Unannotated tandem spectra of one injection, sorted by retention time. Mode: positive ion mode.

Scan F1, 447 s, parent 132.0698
strong (>30%): 86.0729
medium (5-30%): 87.0743 88.9760 132.0708

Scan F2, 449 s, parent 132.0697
strong (>30%): 86.0720 132.0694
medium (5-30%): 96.9847 106.9832

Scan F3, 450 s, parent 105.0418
strong (>30%): 105.0426
medium (5-30%): 79.0319

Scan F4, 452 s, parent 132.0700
strong (>30%): 86.0723
medium (5-30%): 87.0775 87.9793 105.9857 110.9889 132.0711

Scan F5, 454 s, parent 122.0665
strong (>30%): 105.0421 122.0651
medium (5-30%): 79.0300 106.0465
weak (<5%): 103.0284

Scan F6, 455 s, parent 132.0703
strong (>30%): 86.0711 132.0695
medium (5-30%): 96.9843 115.9333 116.9439
weak (<5%): 108.9863

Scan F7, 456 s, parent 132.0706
strong (>30%): 86.0712 132.0708
medium (5-30%): 86.0504 87.0760 106.9850
weak (<5%): 85.8759 85.9134

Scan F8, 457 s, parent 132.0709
strong (>30%): 86.0700 132.0709
medium (5-30%): 87.0311 87.0756 108.9902 110.9935 115.9378 126.9383

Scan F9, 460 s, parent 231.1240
strong (>30%): 86.0720
medium (5-30%): 87.0750 164.9845 183.1105 185.1302 188.8616 229.1106
weak (<5%): 212.1570

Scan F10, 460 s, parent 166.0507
strong (>30%): 120.0516
medium (5-30%): 103.0238 121.0586 150.0376 166.0522
weak (<5%): 84.0572 93.0443 107.0363

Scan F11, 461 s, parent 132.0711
strong (>30%): 86.0712 132.0708
medium (5-30%): 87.0740 98.9799 115.9409
weak (<5%): 96.9809 105.9851

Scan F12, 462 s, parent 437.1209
strong (>30%): 136.0457 203.0634
medium (5-30%): 97.0037 119.0234 137.0420 145.0672 204.0486 207.0685 235.0617 279.9668 366.1002 375.0916 396.0843 404.1859 425.1351
weak (<5%): 131.0228 151.0483 158.9213 187.0106 229.0542 233.0656 236.0831 242.7957 289.8012 346.7146 393.6697 428.9359 434.1263

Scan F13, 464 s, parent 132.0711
strong (>30%): 86.0717
medium (5-30%): 87.9798 96.9851 105.9873 132.0725
weak (<5%): 84.0586 97.9806

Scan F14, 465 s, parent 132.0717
strong (>30%): 86.0714
medium (5-30%): 87.0749 97.9818 110.9939 132.0723
weak (<5%): 121.9369

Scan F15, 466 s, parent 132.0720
strong (>30%): 86.0726 132.0738
medium (5-30%): 87.0759 96.9805 97.9835

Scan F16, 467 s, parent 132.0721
strong (>30%): 86.0725 132.0712
medium (5-30%): 85.0297 88.9808 97.9795

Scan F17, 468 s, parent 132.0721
strong (>30%): 86.0726 132.0729
medium (5-30%): 86.8760 87.0319 87.9735 96.9833 97.9845 113.0164 120.9957

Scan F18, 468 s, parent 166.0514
strong (>30%): 120.0525 166.0550
medium (5-30%): 103.0287 121.0560 131.0195 139.0810 149.0271
weak (<5%): 104.0306 115.9026 143.9406 161.9706

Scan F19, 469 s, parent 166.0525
strong (>30%): 120.0533 166.0517
medium (5-30%): 103.0270 121.0570 124.0599 131.0201 149.0244
weak (<5%): 85.0264 93.0442 115.9349 118.0359 125.9988 128.1570 149.9973

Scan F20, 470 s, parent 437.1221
strong (>30%): 136.0483 203.0628 207.0708
medium (5-30%): 96.0236 116.0091 136.0210 145.0654 151.0172 170.0100 198.9893 204.0603 208.0765 210.0065 235.0576 239.1022 269.0658 272.1168 302.2312 311.2500 373.2356 376.8454 383.0591 405.1021 418.1051
weak (<5%): 110.0413 214.0985 233.0292 304.1133 393.9059

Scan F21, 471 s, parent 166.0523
strong (>30%): 120.0528
medium (5-30%): 103.0297 121.0553 149.0278 166.0534
weak (<5%): 79.0313 93.0462 104.0341 107.0221 120.0212 131.0242 143.9361

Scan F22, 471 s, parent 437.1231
strong (>30%): 136.0458 203.0621
medium (5-30%): 86.0726 203.0939 204.0735 207.0719 236.0753 388.0676 397.1401
weak (<5%): 90.9520 122.0595 205.7598 208.0739 217.0028 234.1124 250.0177 280.0993 328.0562 341.9423 354.0808 435.1259 435.2232

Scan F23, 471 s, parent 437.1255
strong (>30%): 203.0637
medium (5-30%): 136.0484 185.0554 204.0703 207.0737 267.0255
weak (<5%): 89.0316 143.0482 162.8685 190.8644 198.8119 203.0297 208.0728 220.9913 221.0454 232.9724 234.0571 236.9317 240.0575 241.0689 253.0905 304.1160 327.0747 344.0843 348.1017 366.0911 373.7296 379.2281 397.1077 401.1096 415.0498

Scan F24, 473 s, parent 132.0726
strong (>30%): 86.0731 132.0724
medium (5-30%): 100.4814 108.4905 109.4885 109.9888
weak (<5%): 87.5799 102.3693

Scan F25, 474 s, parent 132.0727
strong (>30%): 86.0734 132.0739
medium (5-30%): 78.9762 125.0438
weak (<5%): 92.9244

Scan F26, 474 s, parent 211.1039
strong (>30%): 211.1021
medium (5-30%): 83.0400 86.0711 98.0370 109.8939 136.0926
weak (<5%): 138.0977 183.1049

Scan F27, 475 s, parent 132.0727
strong (>30%): 86.0731
medium (5-30%): 86.0472 87.0587 96.9834 97.9824 110.9968 115.0229 128.9066 132.0745

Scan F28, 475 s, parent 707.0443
strong (>30%): 707.0455
medium (5-30%): 299.0074 373.0362
weak (<5%): 96.8995 148.9878 207.9641 223.0238 224.0217 225.0005 225.0182 225.9992 266.9510 269.9384 282.0001 284.7637 284.9560 286.9472 300.0049 301.0084 337.8578 341.9664 343.9493 355.0114 356.9994 371.0341 372.0335 374.0301 375.0568 429.0089 430.0148 431.0111 445.0402 446.0399 447.0401 449.0354 680.8744

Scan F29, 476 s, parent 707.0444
strong (>30%): 707.0447
medium (5-30%): 371.0421
weak (<5%): 149.0053 169.0304 206.9740 207.9926 223.0048 225.0166 250.9228 284.9482 289.0753 297.0309 298.0280 299.0033 300.0118 355.0060 356.0168 357.0019 357.9927 358.6910 358.9618 360.9589 372.0349 372.9919 373.0416 405.0960 431.0040 432.0143 445.0457 446.0410 447.0457 459.1519 564.4097 640.6011 653.0265 705.3404

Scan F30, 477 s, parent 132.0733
strong (>30%): 86.0734 132.0717
medium (5-30%): 87.0754 96.9830 103.0277
weak (<5%): 115.9379

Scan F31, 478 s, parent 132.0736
strong (>30%): 86.0732 132.0743
medium (5-30%): 87.0760 96.9852 105.9896

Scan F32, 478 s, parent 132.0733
strong (>30%): 86.0739
medium (5-30%): 78.9822 132.0702
weak (<5%): 115.9412

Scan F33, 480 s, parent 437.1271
strong (>30%): 203.0640
medium (5-30%): 136.0469 185.0651 204.0599 207.0693 396.8534
weak (<5%): 130.0143 133.0594 136.0270 145.0200 150.9883 162.9723 178.0163 187.0350 203.0323 208.0772 211.0870 235.0549 235.0706 244.0819 249.1225 259.0444 267.0637 280.0841 283.1219 322.7664 382.1618 384.7831 421.0963 434.2104

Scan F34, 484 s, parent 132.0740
strong (>30%): 86.0737 132.0737
medium (5-30%): 86.0517 87.0785 105.0211
weak (<5%): 121.9395

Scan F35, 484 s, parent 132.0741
strong (>30%): 86.0731
medium (5-30%): 88.9869 132.0773
weak (<5%): 117.9358 121.8379

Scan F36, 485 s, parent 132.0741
strong (>30%): 86.0739 132.0750
medium (5-30%): 86.1073 87.0771 100.0010 121.9398

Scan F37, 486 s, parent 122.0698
strong (>30%): 105.0456 122.0707
weak (<5%): 77.0187 79.0308 105.0244

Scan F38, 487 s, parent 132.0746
strong (>30%): 86.0739
medium (5-30%): 87.0775 90.0179 106.9888 132.0723
weak (<5%): 88.9790

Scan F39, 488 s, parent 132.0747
strong (>30%): 86.0748 132.0743
medium (5-30%): 88.9832 97.9821
weak (<5%): 103.0297

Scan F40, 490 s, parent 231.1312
strong (>30%): 86.0742
medium (5-30%): 87.0765 112.0476 149.0321 164.9294 185.8658 190.8638 191.0690 209.8751 231.1316
weak (<5%): 100.0522 169.0936 187.1197

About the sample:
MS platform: maXis
This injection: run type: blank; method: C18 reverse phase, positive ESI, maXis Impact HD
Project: HMP cultures full set
Keywords: bacteria, cultures, gut
